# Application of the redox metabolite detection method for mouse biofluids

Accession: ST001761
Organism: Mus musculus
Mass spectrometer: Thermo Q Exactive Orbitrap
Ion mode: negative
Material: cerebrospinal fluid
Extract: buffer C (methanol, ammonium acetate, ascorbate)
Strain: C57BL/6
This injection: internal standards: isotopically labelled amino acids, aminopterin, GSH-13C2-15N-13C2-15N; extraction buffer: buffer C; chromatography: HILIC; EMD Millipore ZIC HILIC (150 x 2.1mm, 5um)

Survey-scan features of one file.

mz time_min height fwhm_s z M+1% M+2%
144.030 18.30 2.0e4 65 - - -
147.030 18.35 1.6e5 24 - - -
166.055 18.35 6.0e4 74 - - -
112.041 18.40 2.4e4 91 - - -
254.919 18.42 1.2e5 161 - - -
276.901 18.42 3.1e4 32 - - -
96.978 18.45 5.3e4 6 - - -
123.045 18.47 2.2e4 17 - - -
168.961 18.50 3.2e4 109 - - -
125.061 18.50 2.2e4 6 - - -
154.972 18.50 2.1e4 18 - - -
173.082 18.50 2.1e4 32 - - -
105.056 18.50 2.0e4 35 - - -
90.972 18.52 1.8e5 32 - - -
103.040 18.52 2.3e4 18 - - -
194.906 18.55 5.8e4 107 - - -
159.103 18.55 2.1e4 36 - - -
96.977 18.57 6.1e4 11 - - -
112.999 18.57 2.1e4 48 - - -
232.937 18.60 3.0e4 6 - - -
143.035 18.63 2.4e4 35 - - -
129.019 18.65 1.8e5 78 - - -
294.912 18.65 5.0e4 54 - - -
227.072 18.65 2.1e4 5 - - -
145.087 18.70 2.2e4 21 - - -
178.095 18.70 2.0e4 51 - - -
244.906 18.73 4.7e4 36 - - -
194.940 18.73 2.3e4 57 - - -
159.066 18.73 2.1e4 18 - - -
221.182 18.73 2.0e4 6 - - -
110.025 18.75 1.8e5 33 - - -
147.030 18.75 1.5e5 20 - - -
90.971 18.78 1.7e5 15 - - -
149.010 18.78 2.4e4 44 - - -
223.134 18.78 2.1e4 8 - - -
140.978 18.80 1.2e5 407 - - -
145.014 18.80 6.8e4 50 - - -
169.087 18.83 3.5e4 60 - - -
166.023 18.83 2.0e4 60 - - -
93.019 18.85 2.8e4 14 - - -
188.020 18.85 2.4e4 18 - - -
116.929 18.88 7.2e4 86 - - -
194.952 18.90 7.4e4 149 - - -
220.147 18.90 2.8e4 5 - - -
199.098 18.90 2.1e4 24 - - -
328.879 18.93 8.1e4 39 1 11 -
482.825 18.93 2.3e4 17 - - -
262.908 18.95 8.0e4 86 - - -
310.878 18.95 3.5e4 17 - - -
316.894 18.95 4.3e4 32 - - -
93.019 18.95 2.5e4 9 - - -
376.861 18.98 6.6e4 72 - - -
434.843 18.98 5.2e4 18 - - -
234.945 19.00 5.4e4 12 - - -
118.009 19.00 3.3e4 54 - - -
312.902 19.00 2.4e4 26 - - -
382.866 19.02 3.1e4 14 - - -
300.917 19.02 2.3e4 19 - - -
294.135 19.03 3.3e4 41 - - -
286.922 19.03 3.3e4 19 - - -
418.866 19.03 2.9e4 14 - - -
288.887 19.03 2.4e4 6 - - -
394.851 19.05 5.3e4 15 - - -
355.879 19.05 4.1e4 7 - - -
352.894 19.05 3.9e4 12 - - -
350.870 19.05 2.9e4 18 - - -
300.894 19.05 2.7e4 9 - - -
458.859 19.05 2.4e4 11 - - -
338.885 19.05 2.1e4 8 - - -
412.886 19.08 4.0e4 8 - - -
500.815 19.08 3.8e4 9 - - -
391.867 19.08 3.6e4 5 - - -
416.842 19.08 3.3e4 13 - - -
524.831 19.08 2.8e4 9 - - -
518.850 19.08 2.5e4 6 - - -
472.833 19.08 2.0e4 6 - - -
344.877 19.10 8.4e4 9 - - -
311.891 19.10 6.8e4 10 - - -
397.860 19.10 6.2e4 15 - - -
409.867 19.10 4.2e4 10 - - -
384.876 19.10 2.7e4 8 - - -
188.020 19.10 2.1e4 6 - - -
346.914 19.10 2.1e4 6 - - -
350.893 19.10 2.0e4 3 - - -
417.855 19.12 5.5e4 15 - - -
336.889 19.12 3.2e4 15 - - -
408.856 19.12 2.5e4 13 - - -
135.030 19.13 2.5e5 20 - - -
394.965 19.13 2.3e5 3 1 19 -
364.874 19.13 7.9e4 12 - - -
356.885 19.13 7.2e4 4 2 29 -
291.895 19.13 6.5e4 12 - - -
450.842 19.13 4.5e4 12 - - -
523.819 19.13 3.4e4 14 - - -
149.010 19.13 2.9e4 42 - - -
715.756 19.13 2.6e4 11 - - -
621.798 19.13 2.5e4 11 - - -
568.814 19.15 2.6e4 10 - - -
556.807 19.15 3.9e4 10 - - -
841.720 19.15 3.6e4 11 - - -
